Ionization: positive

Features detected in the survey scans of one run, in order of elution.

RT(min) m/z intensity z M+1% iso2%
14.72 504.453 9.4e0 - - -
14.73 510.517 1.5e1 - - -
14.73 530.465 1.2e1 - - -
14.74 101.012 1.2e1 - - -
14.74 111.980 6.1e0 - - -
14.75 244.897 1.9e1 - - -
14.75 142.999 1.6e1 - - -
14.75 492.460 1.6e1 - - -
14.75 117.965 1.2e1 - - -
14.75 483.265 9.1e0 - - -
14.76 634.635 1.8e1 - - -
14.76 548.527 1.5e1 - - -
14.76 125.975 9.1e0 - - -
14.76 245.887 3.6e1 - - -
14.76 145.957 2.5e1 - - -
14.76 566.552 1.9e1 - - -
14.76 560.531 1.0e1 - - -
14.76 111.933 7.1e0 - - -
14.77 285.917 7.1e0 - - -
14.78 498.499 1.3e1 - - -
14.78 113.520 8.1e0 - - -
14.78 647.654 7.1e0 - - -
14.79 223.991 4.9e1 - - -
14.79 594.610 1.5e1 - - -
14.79 337.273 1.0e1 - - -
14.80 538.539 2.0e1 - - -
14.80 576.564 1.2e1 - - -
14.80 270.103 1.2e1 - - -
14.80 642.591 1.0e1 - - -
14.80 533.487 1.0e1 - - -
14.81 620.604 1.6e1 - - -
14.82 580.572 1.6e1 - - -
14.82 224.992 1.1e1 - - -
14.82 552.556 2.1e1 1 48 -
14.82 452.431 1.3e1 - - -
14.82 541.572 1.1e1 - - -
14.83 145.963 3.2e1 - - -
14.83 637.300 2.2e1 - - -
14.83 546.494 2.1e1 - - -
14.83 117.962 1.1e1 - - -
